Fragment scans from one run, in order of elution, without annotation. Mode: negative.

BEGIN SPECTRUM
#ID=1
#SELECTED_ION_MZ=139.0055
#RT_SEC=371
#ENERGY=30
m/z,intensity
91.0330,0.053
94.6752,0.057
96.9585,1.000
97.4110,0.050
101.2060,0.048
122.2482,0.047
139.0056,0.324
END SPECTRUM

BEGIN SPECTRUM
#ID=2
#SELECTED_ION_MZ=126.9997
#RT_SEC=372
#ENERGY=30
m/z,intensity
75.6496,0.837
96.0404,1.000
97.3486,0.937
119.3767,0.919
END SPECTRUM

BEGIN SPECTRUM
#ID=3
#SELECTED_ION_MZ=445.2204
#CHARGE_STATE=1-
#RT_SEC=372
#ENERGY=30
m/z,intensity
121.8435,0.192
305.9554,0.176
313.2563,0.215
323.1577,0.206
330.2248,0.163
331.2657,1.000
401.0058,0.189
END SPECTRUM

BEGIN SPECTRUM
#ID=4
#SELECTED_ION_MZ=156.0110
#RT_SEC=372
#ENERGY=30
m/z,intensity
92.0490,0.423
156.0110,1.000
END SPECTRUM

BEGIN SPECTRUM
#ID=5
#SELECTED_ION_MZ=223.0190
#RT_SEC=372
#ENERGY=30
m/z,intensity
99.0047,0.048
132.8755,0.042
141.0152,1.000
190.9587,0.049
201.1304,0.047
END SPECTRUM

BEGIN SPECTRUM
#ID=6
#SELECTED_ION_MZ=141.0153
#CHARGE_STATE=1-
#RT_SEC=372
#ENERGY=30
m/z,intensity
75.5699,0.932
92.0368,1.000
137.3357,0.963
END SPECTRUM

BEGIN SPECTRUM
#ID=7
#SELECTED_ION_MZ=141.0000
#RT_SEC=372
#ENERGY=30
m/z,intensity
133.2803,1.000
END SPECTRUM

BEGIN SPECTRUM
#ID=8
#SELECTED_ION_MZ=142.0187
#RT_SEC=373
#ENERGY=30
m/z,intensity
70.6722,0.754
90.7654,0.691
127.1874,1.000
END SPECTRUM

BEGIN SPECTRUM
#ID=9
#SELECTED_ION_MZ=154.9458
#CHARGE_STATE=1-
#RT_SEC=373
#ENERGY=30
m/z,intensity
72.9914,0.041
103.0207,0.009
131.0842,0.009
154.9458,1.000
END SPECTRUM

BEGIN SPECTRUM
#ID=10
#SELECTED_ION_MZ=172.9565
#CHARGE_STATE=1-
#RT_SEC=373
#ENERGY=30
m/z,intensity
154.9458,1.000
172.9564,0.205
END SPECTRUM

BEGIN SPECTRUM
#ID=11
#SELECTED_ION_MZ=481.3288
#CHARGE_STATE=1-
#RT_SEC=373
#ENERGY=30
m/z,intensity
202.9450,0.583
232.9267,0.538
296.8927,0.470
391.2341,1.000
472.9091,0.626
END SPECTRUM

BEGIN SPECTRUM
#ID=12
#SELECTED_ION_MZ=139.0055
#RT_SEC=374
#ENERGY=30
m/z,intensity
72.6124,0.048
94.2401,0.061
96.9586,1.000
106.9478,0.051
116.7708,0.050
121.8226,0.052
139.0053,0.254
END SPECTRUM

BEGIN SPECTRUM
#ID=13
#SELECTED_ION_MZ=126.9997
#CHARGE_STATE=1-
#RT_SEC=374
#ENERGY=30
m/z,intensity
74.7894,1.000
91.7748,0.875
END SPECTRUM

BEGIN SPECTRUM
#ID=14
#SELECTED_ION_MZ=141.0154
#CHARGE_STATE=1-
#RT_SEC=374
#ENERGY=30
m/z,intensity
72.0811,0.768
73.4945,0.836
97.5995,0.851
115.6661,0.871
117.9213,0.729
130.0636,1.000
END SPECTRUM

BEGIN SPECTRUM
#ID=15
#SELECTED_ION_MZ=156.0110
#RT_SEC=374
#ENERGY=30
m/z,intensity
78.9717,0.020
92.0490,0.391
156.0109,1.000
END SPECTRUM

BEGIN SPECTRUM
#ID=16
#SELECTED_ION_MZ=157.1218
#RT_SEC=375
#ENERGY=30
m/z,intensity
75.0071,0.052
93.0523,0.107
96.9746,0.052
98.9377,0.194
113.0957,0.031
113.9246,0.658
157.1219,1.000
END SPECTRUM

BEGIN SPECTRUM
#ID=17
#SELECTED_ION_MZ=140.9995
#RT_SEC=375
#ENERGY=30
m/z,intensity
80.0776,0.817
98.6630,0.864
103.6522,1.000
END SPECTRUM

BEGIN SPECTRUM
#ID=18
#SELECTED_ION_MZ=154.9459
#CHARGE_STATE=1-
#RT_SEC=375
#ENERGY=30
m/z,intensity
72.9912,0.049
147.1004,0.008
154.9458,1.000
END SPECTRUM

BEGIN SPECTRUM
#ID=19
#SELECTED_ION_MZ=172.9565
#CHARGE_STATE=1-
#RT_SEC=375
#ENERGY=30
m/z,intensity
154.9458,1.000
172.9564,0.199
END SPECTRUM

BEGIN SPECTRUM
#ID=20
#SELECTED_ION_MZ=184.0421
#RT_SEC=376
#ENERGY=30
m/z,intensity
76.9685,0.041
94.9787,0.023
101.0751,0.016
106.0266,0.015
166.0316,0.107
178.1132,0.014
184.0421,1.000
END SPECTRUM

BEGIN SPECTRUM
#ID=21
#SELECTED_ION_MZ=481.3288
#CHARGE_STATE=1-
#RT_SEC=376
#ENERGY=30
m/z,intensity
76.7222,0.439
89.7089,0.440
160.7680,0.441
201.0984,1.000
391.2332,0.976
END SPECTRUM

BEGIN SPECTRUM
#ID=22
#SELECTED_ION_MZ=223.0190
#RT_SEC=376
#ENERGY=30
m/z,intensity
99.0046,0.055
141.0154,1.000
192.1629,0.043
202.9391,0.058
END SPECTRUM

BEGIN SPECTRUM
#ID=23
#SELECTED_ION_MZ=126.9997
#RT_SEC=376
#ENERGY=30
m/z,intensity
96.9606,1.000
END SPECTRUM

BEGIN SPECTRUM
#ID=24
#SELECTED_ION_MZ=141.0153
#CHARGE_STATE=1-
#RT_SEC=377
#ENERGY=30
m/z,intensity
97.7350,0.904
113.1042,1.000
137.6514,0.950
END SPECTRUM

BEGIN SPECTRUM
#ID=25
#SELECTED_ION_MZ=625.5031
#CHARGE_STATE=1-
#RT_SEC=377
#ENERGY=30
m/z,intensity
74.0812,0.796
99.9229,0.766
105.1308,0.746
112.9102,0.791
141.8397,1.000
425.1490,0.909
524.8944,0.817
END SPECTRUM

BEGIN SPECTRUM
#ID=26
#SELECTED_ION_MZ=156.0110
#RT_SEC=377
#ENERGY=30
m/z,intensity
79.9795,0.020
92.0490,0.500
156.0109,1.000
END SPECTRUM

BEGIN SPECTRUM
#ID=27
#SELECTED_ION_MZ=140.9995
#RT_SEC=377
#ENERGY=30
m/z,intensity
76.0254,0.561
90.9666,0.524
98.9544,1.000
139.0546,0.506
END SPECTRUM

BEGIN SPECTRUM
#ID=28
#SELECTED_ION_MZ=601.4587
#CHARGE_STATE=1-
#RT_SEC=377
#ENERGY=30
m/z,intensity
75.8158,0.928
81.1084,0.900
120.2149,0.895
469.5954,1.000
END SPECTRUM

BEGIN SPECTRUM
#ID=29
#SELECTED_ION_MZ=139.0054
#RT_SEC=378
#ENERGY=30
m/z,intensity
96.9585,1.000
139.0052,0.332
END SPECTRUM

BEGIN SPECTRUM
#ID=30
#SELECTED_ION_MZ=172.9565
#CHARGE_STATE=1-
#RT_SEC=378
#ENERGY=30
m/z,intensity
154.9458,1.000
172.9565,0.194
END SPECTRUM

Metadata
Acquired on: Thermo Q Exactive Plus Orbitrap
Study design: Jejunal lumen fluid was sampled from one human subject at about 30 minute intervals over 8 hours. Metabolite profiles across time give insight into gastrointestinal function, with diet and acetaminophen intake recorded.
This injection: run type: pooled QC; method: CSH, negative mode; material: Jejunum
Dataset: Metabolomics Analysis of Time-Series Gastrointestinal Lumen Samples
